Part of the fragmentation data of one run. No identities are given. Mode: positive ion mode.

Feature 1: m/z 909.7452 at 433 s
(909.742, 100) (907.674, 10) (907.593, 4) (905.797, 5) (905.716, 7) (805.577, 4) (695.413, 4) (668.503, 5) (653.401, 4) (616.498, 4) (567.434, 7) (521.398, 9) (509.397, 4) (505.398, 5) (465.354, 5) (421.301, 5) (385.273, 6) (373.257, 5) (353.322, 4) (325.211, 4) (283.054, 5) (279.141, 4) (223.192, 5) (201.107, 6) (197.098, 4) (173.146, 7) (129.069, 4) (121.075, 4)

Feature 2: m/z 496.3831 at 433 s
(496.382, 100) (494.455, 10) (494.413, 10) (494.399, 9) (494.382, 10) (493.393, 7) (482.389, 9) (481.388, 11) (458.371, 15) (457.380, 18) (447.331, 8) (394.269, 7) (389.238, 7) (383.053, 8) (373.261, 7) (359.260, 8) (325.818, 8) (313.301, 17) (258.729, 8) (243.143, 13) (227.149, 8) (211.232, 7) (191.135, 8) (185.156, 7) (175.128, 7) (171.113, 11) (151.088, 9) (109.113, 7)

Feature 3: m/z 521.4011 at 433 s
(521.399, 100) (519.468, 7) (519.414, 18) (519.372, 10) (518.409, 11) (398.438, 7) (387.287, 9) (385.280, 11) (314.306, 10) (313.307, 34) (302.799, 8) (300.306, 9) (267.148, 17) (266.138, 7) (265.133, 18) (261.156, 7) (211.148, 8) (211.115, 19) (209.100, 43) (207.096, 8) (203.120, 10) (193.106, 7) (186.789, 8) (177.112, 8) (171.113, 8) (169.103, 7) (109.109, 7) (97.073, 7)

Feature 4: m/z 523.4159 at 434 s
(521.487, 9) (521.380, 100) (511.872, 10) (405.793, 10) (387.286, 9) (314.300, 16) (313.296, 63) (268.141, 18) (267.144, 16) (266.285, 10) (265.125, 10) (258.266, 14) (257.264, 14) (251.201, 9) (245.152, 9) (236.224, 9) (233.184, 10) (212.116, 15) (211.108, 80) (209.092, 30) (189.172, 9) (171.110, 13) (149.081, 10) (125.104, 10) (123.093, 10) (117.082, 9) (112.998, 9) (110.114, 10)

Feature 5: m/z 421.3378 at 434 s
(419.335, 65) (405.365, 61) (405.313, 97) (379.370, 58) (370.082, 53) (365.114, 72) (353.209, 88) (350.277, 68) (335.333, 97) (321.159, 100) (265.176, 72) (223.187, 90) (207.224, 72) (201.022, 68) (194.143, 68) (193.066, 58) (185.145, 72) (180.215, 72) (177.169, 90) (173.142, 65) (167.094, 54) (145.119, 93) (144.100, 61) (135.130, 61) (133.113, 70) (128.068, 82) (122.116, 81) (119.092, 60)

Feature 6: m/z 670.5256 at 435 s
(668.970, 25) (668.685, 17) (668.541, 20) (668.514, 29) (668.472, 16) (667.480, 100) (666.846, 16) (655.484, 14) (653.465, 15) (598.461, 14) (571.423, 19) (502.294, 14) (483.402, 15) (481.443, 17) (470.385, 17) (469.344, 19) (427.391, 18) (409.374, 15) (401.254, 37) (323.213, 15) (307.140, 16) (223.166, 14) (221.136, 21) (200.776, 14) (177.172, 15) (165.179, 18) (109.107, 14) (97.920, 15)

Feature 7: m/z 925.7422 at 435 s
(923.682, 9) (923.087, 15) (922.694, 11) (922.611, 7) (922.174, 7) (922.065, 35) (921.675, 7) (790.046, 12) (679.017, 9) (666.440, 8) (565.378, 9) (547.009, 8) (545.379, 8) (526.399, 18) (525.415, 14) (524.399, 42) (523.398, 100) (522.394, 7) (518.320, 7) (485.313, 8) (449.362, 8) (423.330, 8) (421.331, 8) (339.216, 9) (314.301, 10) (229.940, 9) (215.156, 9) (211.112, 23)

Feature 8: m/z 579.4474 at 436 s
(577.519, 32) (577.406, 100) (576.388, 33) (562.430, 34) (528.947, 22) (339.291, 23) (324.148, 27) (323.152, 37) (321.181, 40) (317.138, 28) (298.252, 31) (291.128, 24) (267.116, 52) (265.110, 22) (251.132, 25) (248.133, 27) (240.124, 24) (239.135, 30) (221.227, 25) (210.090, 23) (206.200, 26) (161.175, 25) (153.996, 29) (151.108, 23) (121.097, 24) (95.085, 24) (91.050, 26) (52.999, 29)

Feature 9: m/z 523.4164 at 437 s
(521.344, 100) (506.404, 3) (504.356, 3) (485.191, 2) (474.970, 2) (450.070, 2) (352.822, 2) (334.692, 2) (314.278, 5) (313.272, 10) (289.110, 3) (270.126, 2) (268.118, 2) (267.119, 11) (265.107, 5) (257.252, 3) (245.134, 5) (219.053, 2) (212.097, 6) (211.135, 2) (211.093, 30) (209.077, 10) (189.158, 2) (171.101, 5) (165.053, 2) (125.110, 2) (107.086, 3) (105.070, 2)

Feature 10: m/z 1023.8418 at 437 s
(526.371, 2) (525.366, 5) (524.364, 31) (523.361, 100) (522.349, 7) (521.344, 20) (313.276, 1) (267.121, 2) (211.095, 3)

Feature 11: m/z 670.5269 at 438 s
(668.504, 72) (668.462, 58) (667.502, 80) (667.444, 100) (666.432, 34) (650.427, 36) (605.425, 55) (565.358, 47) (545.341, 41) (521.346, 45) (503.321, 41) (485.273, 43) (415.229, 52) (402.222, 53) (401.224, 62) (387.222, 34) (387.157, 34) (385.225, 43) (373.188, 34) (347.182, 42) (345.202, 55) (227.127, 64) (217.083, 36) (205.203, 37) (205.168, 44) (157.109, 45) (151.157, 34) (123.050, 34)

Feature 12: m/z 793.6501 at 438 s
(791.538, 66) (791.492, 100) (790.552, 49) (789.548, 52) (766.798, 44) (629.454, 45) (550.393, 48) (523.356, 53) (463.225, 42) (449.323, 58) (439.329, 47) (377.306, 44) (361.175, 62) (337.190, 48) (311.144, 42) (295.156, 48) (275.159, 42) (250.048, 43) (240.225, 42) (215.147, 44) (209.130, 61) (167.111, 52) (149.139, 56) (135.086, 50) (124.052, 47) (111.043, 61) (105.070, 70) (100.108, 42)

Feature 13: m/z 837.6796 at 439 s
(835.551, 100) (834.554, 62) (833.544, 41) (721.465, 51) (629.369, 38) (579.327, 55) (545.341, 38) (525.382, 37) (523.358, 93) (505.362, 41) (419.251, 37) (413.301, 40) (387.197, 38) (379.203, 54) (365.144, 51) (355.322, 42) (343.244, 41) (343.196, 38) (337.105, 47) (322.662, 43) (233.153, 44) (219.109, 43) (202.134, 38) (184.074, 48) (153.087, 41) (136.001, 43) (124.045, 36) (119.871, 41)

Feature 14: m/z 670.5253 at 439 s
(668.542, 32) (668.462, 53) (667.549, 31) (667.505, 27) (667.447, 100) (614.388, 20) (538.503, 19) (524.384, 19) (483.365, 25) (481.339, 19) (466.346, 18) (427.353, 35) (415.235, 30) (401.223, 37) (399.244, 18) (391.159, 20) (337.240, 18) (321.246, 19) (294.190, 19) (275.156, 21) (227.133, 21) (205.154, 19) (189.112, 20) (185.078, 18) (180.114, 19) (173.133, 18) (129.060, 20) (113.062, 19)

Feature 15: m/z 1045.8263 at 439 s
(1043.778, 10) (1043.631, 28) (637.441, 10) (626.484, 11) (619.827, 10) (551.391, 24) (550.376, 19) (549.372, 67) (547.365, 26) (547.357, 12) (546.345, 27) (545.345, 100) (524.355, 20) (523.362, 44) (521.343, 12) (510.592, 12) (387.306, 10) (335.196, 10) (319.225, 12) (301.207, 18) (293.172, 10) (277.116, 9) (234.078, 10) (233.075, 36) (217.786, 12) (209.115, 10) (171.115, 15) (93.111, 10)

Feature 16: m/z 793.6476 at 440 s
(791.529, 100) (790.585, 30) (746.603, 26) (679.975, 25) (635.415, 29) (569.347, 29) (551.319, 24) (536.258, 24) (525.375, 25) (457.206, 25) (444.347, 25) (434.294, 25) (421.285, 25) (421.207, 26) (349.181, 24) (281.139, 24) (277.182, 24) (260.186, 26) (251.165, 38) (190.010, 33) (184.077, 44) (165.097, 33) (151.115, 30) (121.104, 26) (107.083, 29) (105.068, 26) (97.104, 48) (95.067, 25)

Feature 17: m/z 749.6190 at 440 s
(747.507, 100) (747.497, 55) (747.152, 45) (745.513, 37) (707.457, 40) (691.424, 35) (685.442, 47) (546.343, 39) (505.355, 48) (475.306, 41) (468.251, 38) (453.239, 40) (439.306, 41) (431.270, 49) (419.246, 57) (385.244, 44) (377.291, 49) (365.222, 37) (325.092, 39) (307.156, 43) (293.206, 46) (279.109, 35) (267.163, 48) (251.105, 37) (225.122, 39) (184.072, 41) (160.940, 35) (63.951, 40)

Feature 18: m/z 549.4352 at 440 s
(547.355, 100) (531.425, 21) (485.255, 29) (450.365, 23) (418.303, 23) (349.294, 27) (341.298, 27) (321.167, 21) (308.176, 24) (295.235, 21) (291.152, 22) (267.137, 31) (265.099, 25) (251.187, 23) (249.115, 23) (246.151, 24) (238.147, 25) (234.116, 26) (234.086, 25) (223.124, 22) (215.107, 24) (212.101, 21) (205.003, 23) (199.174, 27) (188.210, 23) (137.128, 22) (119.092, 29) (48.953, 21)

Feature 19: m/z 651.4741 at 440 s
(649.448, 96) (634.468, 45) (506.353, 36) (505.349, 27) (465.441, 30) (465.363, 33) (463.297, 58) (424.679, 30) (423.365, 28) (396.170, 28) (395.171, 100) (335.180, 30) (269.264, 28) (233.113, 31) (229.132, 31) (217.162, 36) (211.095, 53) (209.089, 42) (208.893, 33) (175.143, 28) (170.054, 27) (169.044, 28) (165.130, 28) (158.971, 26) (133.104, 27) (113.134, 26) (112.047, 26) (107.087, 27)

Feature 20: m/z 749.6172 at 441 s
(747.494, 87) (747.373, 58) (746.477, 80) (745.481, 69) (705.716, 58) (590.851, 60) (560.354, 58) (505.359, 76) (427.230, 62) (407.197, 58) (399.217, 74) (385.234, 77) (351.181, 100) (349.268, 75) (346.298, 62) (319.231, 67) (309.158, 63) (294.126, 64) (283.177, 58) (281.135, 67) (267.166, 63) (249.143, 63) (223.113, 73) (168.077, 58) (161.127, 63) (133.105, 67) (105.070, 58) (45.051, 71)

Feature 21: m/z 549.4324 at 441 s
(547.633, 20) (547.430, 25) (547.366, 100) (516.365, 22) (511.717, 18) (506.391, 20) (489.345, 20) (400.042, 19) (382.259, 18) (336.258, 17) (267.119, 23) (261.197, 20) (258.885, 20) (237.150, 21) (233.119, 19) (223.071, 19) (221.118, 19) (215.086, 26) (214.204, 19) (211.097, 20) (207.004, 20) (204.130, 21) (190.136, 18) (185.124, 21) (173.141, 17) (167.037, 21) (149.098, 20) (107.081, 18)

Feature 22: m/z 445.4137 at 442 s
(443.353, 63) (442.354, 69) (381.288, 61) (343.252, 55) (287.200, 66) (283.227, 68) (269.187, 66) (231.139, 100) (227.141, 66) (225.165, 61) (197.131, 94) (195.123, 71) (191.130, 60) (187.151, 64) (182.101, 59) (169.104, 57) (165.176, 62) (161.135, 66) (159.079, 57) (157.114, 55) (147.117, 69) (133.100, 93) (131.092, 54) (123.121, 57) (121.073, 61) (109.101, 62) (101.071, 54) (97.067, 54)

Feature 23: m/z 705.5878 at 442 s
(703.461, 100) (702.507, 32) (689.388, 22) (641.505, 29) (521.328, 21) (467.322, 22) (465.319, 27) (463.068, 21) (447.224, 37) (405.236, 30) (403.007, 22) (365.137, 24) (364.250, 20) (346.291, 20) (335.137, 23) (319.181, 24) (311.137, 20) (307.148, 36) (259.055, 20) (236.991, 22) (233.082, 25) (223.100, 21) (221.079, 24) (220.132, 20) (173.131, 22) (171.096, 22) (93.065, 21) (58.049, 21)

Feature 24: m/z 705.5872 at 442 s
(703.458, 100) (702.429, 48) (672.565, 44) (644.485, 45) (632.422, 41) (596.112, 49) (498.066, 50) (468.350, 42) (465.337, 43) (457.321, 47) (455.244, 42) (454.769, 45) (437.428, 57) (401.407, 46) (377.229, 70) (372.183, 46) (363.213, 45) (334.187, 43) (307.186, 43) (283.113, 41) (263.126, 43) (226.945, 41) (220.114, 42) (209.080, 41) (179.101, 61) (173.018, 41) (145.099, 40) (129.984, 50)

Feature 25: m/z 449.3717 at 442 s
(447.391, 41) (447.318, 42) (444.703, 50) (439.714, 42) (429.331, 54) (429.183, 45) (413.158, 48) (409.314, 44) (402.420, 46) (380.003, 42) (370.987, 44) (293.178, 40) (269.254, 45) (261.184, 43) (249.115, 45) (248.096, 44) (229.005, 51) (227.096, 54) (217.156, 44) (207.095, 48) (201.163, 41) (173.133, 43) (159.112, 53) (159.090, 53) (157.104, 100) (149.101, 59) (109.066, 41) (64.075, 43)

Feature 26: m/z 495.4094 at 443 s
(493.357, 100) (492.331, 41) (481.738, 50) (438.327, 39) (428.314, 39) (416.970, 46) (399.271, 39) (362.044, 35) (342.309, 36) (338.124, 36) (331.202, 44) (313.270, 36) (298.765, 46) (294.259, 34) (269.165, 46) (267.154, 46) (226.955, 35) (217.188, 37) (197.080, 37) (195.098, 39) (191.105, 38) (189.093, 45) (158.959, 38) (149.093, 39) (133.099, 51) (131.079, 43) (105.076, 50) (89.968, 46)

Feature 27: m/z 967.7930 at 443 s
(965.680, 57) (965.598, 39) (964.599, 27) (653.415, 27) (622.429, 27) (605.299, 31) (547.359, 35) (537.372, 50) (533.390, 56) (521.321, 35) (495.369, 40) (467.335, 35) (455.348, 42) (451.350, 25) (451.322, 30) (450.325, 67) (449.324, 100) (401.234, 35) (399.158, 26) (335.213, 26) (331.191, 27) (293.161, 25) (193.084, 25) (187.148, 36) (161.135, 26) (133.072, 29) (121.097, 25) (93.071, 32)

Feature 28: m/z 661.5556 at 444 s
(659.460, 100) (498.346, 42) (491.337, 43) (474.711, 30) (427.352, 37) (406.841, 32) (405.150, 33) (389.223, 47) (379.082, 30) (356.352, 32) (333.167, 50) (331.163, 31) (325.261, 33) (305.174, 65) (293.220, 46) (279.168, 38) (265.259, 30) (240.247, 30) (233.086, 32) (229.018, 40) (200.113, 31) (184.071, 44) (166.133, 33) (158.088, 34) (146.834, 40) (123.044, 30) (119.086, 32) (111.050, 30)

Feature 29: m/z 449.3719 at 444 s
(447.292, 100) (447.257, 60) (446.790, 71) (409.259, 60) (399.128, 69) (393.215, 75) (386.325, 71) (381.311, 60) (375.274, 71) (367.331, 54) (319.264, 57) (302.970, 50) (289.171, 74) (280.326, 56) (277.206, 54) (267.157, 60) (249.137, 62) (241.148, 51) (226.952, 53) (213.134, 66) (201.165, 76) (186.135, 68) (185.132, 75) (181.093, 71) (165.089, 60) (123.099, 78) (108.075, 62) (91.056, 68)

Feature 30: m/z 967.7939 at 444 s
(965.655, 26) (964.639, 31) (963.622, 32) (953.646, 20) (909.567, 19) (753.534, 17) (712.447, 19) (557.369, 21) (545.234, 18) (535.364, 24) (483.365, 17) (457.364, 17) (455.348, 24) (451.334, 38) (450.331, 35) (449.324, 100) (423.218, 21) (395.325, 27) (348.188, 18) (289.138, 17) (234.250, 17) (203.179, 17) (191.180, 28) (187.149, 37) (173.099, 17) (159.971, 19) (131.081, 31) (129.988, 17)

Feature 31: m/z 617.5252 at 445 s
(615.984, 18) (615.422, 63) (615.366, 25) (615.170, 20) (600.019, 18) (574.438, 26) (565.111, 20) (547.709, 17) (540.935, 17) (521.417, 19) (427.376, 31) (404.723, 18) (402.019, 18) (363.217, 19) (355.305, 17) (347.219, 27) (335.182, 21) (319.195, 44) (318.174, 27) (317.175, 100) (304.731, 18) (301.166, 18) (283.057, 18) (170.873, 20) (148.134, 19) (125.000, 32) (111.052, 17) (105.089, 18)

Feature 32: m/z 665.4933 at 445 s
(663.493, 36) (663.457, 23) (663.438, 36) (663.424, 40) (662.488, 100) (661.483, 47) (646.447, 12) (619.869, 12) (597.400, 17) (505.356, 33) (503.338, 12) (492.337, 14) (491.337, 29) (483.361, 11) (477.324, 26) (409.183, 24) (327.166, 12) (281.130, 10) (217.107, 11) (209.080, 11) (198.085, 13) (197.074, 19) (193.090, 11) (185.122, 10) (169.084, 11) (157.090, 14) (125.062, 10) (67.931, 11)

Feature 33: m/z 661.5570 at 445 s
(659.997, 27) (659.446, 100) (571.376, 28) (524.341, 23) (523.376, 26) (505.351, 74) (491.344, 43) (480.318, 22) (477.318, 34) (409.182, 53) (387.241, 22) (373.202, 25) (361.233, 27) (333.164, 26) (287.238, 24) (275.122, 24) (263.172, 22) (251.185, 26) (237.066, 22) (227.124, 21) (223.100, 23) (185.117, 21) (155.067, 23) (153.105, 23) (123.071, 23) (107.082, 22) (95.087, 23) (91.057, 26)

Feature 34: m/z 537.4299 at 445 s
(535.395, 73) (535.361, 100) (535.285, 43) (534.385, 44) (477.341, 43) (473.396, 53) (447.317, 41) (401.254, 45) (379.288, 50) (337.175, 43) (321.240, 51) (281.129, 76) (279.163, 43) (261.102, 48) (257.241, 40) (210.117, 49) (207.101, 43) (201.099, 39) (199.900, 51) (167.145, 47) (153.053, 42) (151.106, 41) (141.071, 48) (111.088, 57) (110.107, 41) (107.086, 40) (105.071, 55) (54.064, 49)

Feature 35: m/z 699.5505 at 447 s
(697.468, 100) (696.475, 41) (683.463, 26) (660.514, 21) (633.419, 25) (541.395, 19) (540.468, 28) (483.363, 20) (457.318, 23) (447.268, 21) (445.247, 32) (430.342, 20) (425.240, 19) (402.235, 37) (401.229, 91) (320.128, 19) (279.136, 22) (257.145, 20) (227.129, 69) (219.068, 20) (203.185, 22) (171.098, 28) (130.070, 19) (126.098, 19) (108.092, 19) (99.044, 21) (95.083, 19) (71.009, 20)

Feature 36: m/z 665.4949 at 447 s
(663.566, 27) (663.453, 52) (662.487, 100) (662.443, 32) (661.475, 51) (506.335, 35) (505.349, 44) (491.324, 33) (480.342, 26) (477.339, 59) (473.213, 26) (461.312, 28) (409.178, 45) (357.177, 28) (350.191, 26) (305.133, 31) (292.161, 34) (265.101, 29) (219.100, 28) (211.095, 41) (209.086, 26) (207.094, 26) (189.098, 25) (182.018, 29) (163.102, 25) (125.060, 44) (107.085, 26) (67.005, 32)

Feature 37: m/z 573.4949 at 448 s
(571.698, 28) (571.409, 100) (570.377, 32) (569.414, 28) (553.352, 27) (502.371, 29) (486.976, 31) (471.143, 29) (433.805, 30) (404.741, 26) (365.146, 26) (361.273, 28) (350.287, 36) (347.205, 28) (323.402, 28) (321.093, 31) (315.124, 28) (304.158, 26) (287.210, 31) (249.123, 31) (233.104, 40) (219.103, 30) (213.131, 29) (185.013, 28) (143.087, 30) (105.076, 32) (99.044, 34) (90.023, 26)

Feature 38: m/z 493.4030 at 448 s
(491.324, 42) (454.338, 60) (453.391, 34) (453.327, 100) (447.366, 32) (446.332, 27) (409.210, 26) (349.893, 47) (342.041, 27) (311.161, 26) (299.253, 28) (279.159, 32) (277.099, 27) (269.147, 30) (225.244, 34) (223.098, 37) (209.109, 32) (205.162, 41) (203.996, 33) (184.886, 30) (181.081, 58) (158.110, 36) (154.065, 31) (145.102, 29) (139.112, 29) (123.042, 26) (110.069, 27) (105.071, 38)

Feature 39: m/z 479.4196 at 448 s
(477.385, 11) (476.331, 13) (462.528, 9) (439.320, 13) (413.295, 9) (373.346, 9) (365.260, 11) (364.208, 12) (363.298, 10) (355.296, 10) (350.127, 9) (337.240, 9) (329.066, 10) (270.178, 10) (263.106, 11) (261.249, 10) (230.941, 10) (225.125, 10) (224.128, 17) (223.129, 100) (172.075, 12) (167.119, 10) (161.135, 11) (159.119, 14) (156.091, 9) (155.163, 9) (132.092, 9) (123.112, 13)

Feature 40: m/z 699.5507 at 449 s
(699.555, 77) (697.494, 100) (697.459, 95) (696.477, 37) (696.436, 58) (695.465, 41) (647.497, 33) (625.459, 47) (445.295, 33) (445.245, 41) (428.495, 36) (427.313, 33) (427.237, 38) (403.232, 40) (402.228, 44) (401.228, 77) (399.240, 32) (359.246, 46) (334.165, 33) (288.357, 32) (267.153, 44) (229.150, 32) (227.125, 66) (226.953, 40) (222.961, 35) (189.109, 44) (153.092, 34) (95.858, 33)

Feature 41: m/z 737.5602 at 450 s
(735.471, 100) (734.520, 15) (733.553, 19) (699.984, 17) (664.965, 14) (547.368, 12) (505.353, 12) (482.236, 14) (479.715, 12) (475.325, 15) (459.259, 11) (393.731, 11) (381.218, 13) (369.239, 11) (323.170, 11) (308.233, 11) (297.139, 12) (285.282, 12) (270.143, 16) (267.164, 11) (267.130, 16) (253.104, 33) (229.144, 11) (174.134, 13) (151.076, 12) (109.099, 13) (106.069, 13) (99.044, 11)

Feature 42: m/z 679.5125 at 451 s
(677.433, 76) (676.493, 16) (676.457, 14) (676.423, 15) (675.502, 15) (660.449, 14) (506.356, 21) (505.348, 100) (492.339, 25) (491.332, 65) (483.369, 16) (476.319, 20) (469.342, 18) (424.237, 14) (424.202, 24) (423.195, 70) (393.187, 14) (227.126, 36) (213.110, 26) (212.098, 14) (211.094, 32) (209.080, 21) (197.078, 21) (195.057, 17) (189.185, 13) (171.104, 19) (129.105, 20) (97.100, 22)

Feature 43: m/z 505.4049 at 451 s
(503.353, 100) (502.924, 30) (485.376, 30) (463.298, 30) (457.878, 30) (426.316, 27) (389.332, 30) (383.329, 27) (379.314, 30) (379.263, 33) (321.192, 27) (314.937, 40) (252.876, 30) (249.947, 27) (249.121, 36) (229.147, 27) (227.164, 27) (223.131, 27) (219.094, 30) (209.118, 31) (193.117, 38) (181.048, 31) (179.148, 32) (167.111, 34) (145.097, 32) (131.079, 33) (127.078, 27) (120.054, 28)

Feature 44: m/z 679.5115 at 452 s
(677.442, 37) (676.475, 8) (617.407, 8) (611.444, 8) (506.354, 29) (505.352, 47) (493.331, 13) (491.336, 58) (483.372, 29) (469.341, 9) (446.298, 10) (442.220, 9) (424.205, 20) (423.200, 100) (402.205, 11) (367.187, 10) (245.134, 9) (235.099, 13) (213.115, 22) (212.096, 11) (211.097, 39) (209.152, 9) (197.079, 39) (179.070, 9) (157.087, 15) (126.098, 8) (125.093, 18) (105.094, 9)

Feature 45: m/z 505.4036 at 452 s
(503.380, 70) (503.342, 67) (502.019, 64) (493.130, 72) (487.345, 67) (478.313, 62) (469.319, 62) (459.484, 80) (439.323, 64) (415.452, 62) (411.704, 75) (400.794, 75) (381.218, 65) (376.419, 71) (366.215, 90) (332.132, 67) (331.205, 75) (319.349, 62) (249.146, 62) (249.105, 100) (237.246, 81) (207.067, 71) (191.881, 65) (159.117, 64) (155.005, 61) (140.103, 72) (95.087, 97) (83.092, 64)

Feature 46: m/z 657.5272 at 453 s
(655.449, 77) (654.491, 50) (640.454, 57) (639.485, 32) (639.448, 77) (483.368, 75) (470.376, 31) (470.349, 45) (469.353, 58) (467.353, 43) (402.207, 34) (401.218, 59) (383.206, 56) (345.240, 30) (255.177, 30) (232.130, 30) (231.117, 35) (228.128, 49) (227.127, 100) (213.113, 85) (179.068, 34) (172.103, 38) (171.105, 46) (140.078, 33) (139.073, 58) (133.030, 33) (125.096, 89) (111.079, 40)

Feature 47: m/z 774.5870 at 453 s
(773.052, 43) (772.498, 83) (771.639, 62) (771.547, 100) (771.491, 78) (687.421, 41) (668.433, 39) (660.469, 48) (635.370, 43) (617.421, 39) (591.441, 46) (521.247, 39) (505.361, 59) (415.367, 48) (395.133, 45) (387.346, 41) (371.178, 41) (306.204, 39) (262.123, 42) (226.953, 41) (195.009, 38) (183.065, 40) (175.957, 42) (173.149, 40) (170.111, 40) (165.127, 39) (96.090, 48) (45.074, 42)

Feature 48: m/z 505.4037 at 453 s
(503.540, 62) (479.104, 48) (475.372, 48) (461.394, 52) (460.369, 48) (446.674, 57) (402.428, 52) (401.288, 54) (395.034, 54) (331.260, 51) (313.305, 62) (298.091, 52) (297.110, 63) (283.222, 52) (281.315, 76) (263.176, 88) (251.147, 77) (249.128, 100) (246.911, 50) (237.056, 54) (228.876, 68) (223.141, 58) (204.149, 52) (200.768, 49) (195.116, 54) (175.123, 60) (109.112, 56) (107.090, 51)

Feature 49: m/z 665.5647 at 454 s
(663.536, 87) (663.520, 100) (663.503, 47) (663.413, 26) (662.986, 32) (662.508, 92) (662.411, 45) (547.399, 31) (523.398, 21) (447.027, 22) (422.450, 23) (409.288, 83) (407.268, 22) (391.292, 25) (371.284, 23) (353.251, 30) (323.192, 21) (313.298, 31) (281.161, 24) (265.178, 22) (251.107, 31) (246.124, 22) (229.159, 21) (227.155, 22) (225.095, 22) (217.141, 23) (172.925, 23) (145.113, 29)

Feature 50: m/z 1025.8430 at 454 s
(1023.748, 50) (955.661, 50) (821.568, 43) (730.534, 40) (625.523, 39) (621.435, 51) (603.445, 41) (590.458, 38) (562.420, 49) (561.430, 100) (555.461, 41) (545.425, 50) (535.389, 39) (507.409, 61) (506.384, 55) (505.383, 69) (493.378, 54) (415.320, 39) (414.230, 37) (389.285, 48) (388.319, 37) (384.162, 38) (343.271, 41) (288.947, 39) (249.134, 38) (226.967, 40) (185.117, 37) (158.976, 49)

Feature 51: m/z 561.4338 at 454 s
(559.913, 20) (559.431, 49) (543.481, 17) (543.419, 18) (524.927, 21) (524.408, 18) (494.406, 16) (493.391, 31) (473.427, 18) (445.331, 17) (445.296, 18) (374.333, 17) (351.324, 17) (329.262, 17) (317.202, 28) (312.267, 17) (305.158, 95) (264.188, 19) (250.137, 26) (249.128, 100) (227.164, 25) (209.126, 19) (177.076, 19) (176.983, 20) (161.077, 21) (136.153, 18) (121.109, 19) (119.017, 19)

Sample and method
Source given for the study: LapTop
Mass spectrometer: maXis
Study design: 47 runs from 96-well plate positions, measured on a maXis instrument.
Study: LapTop v2
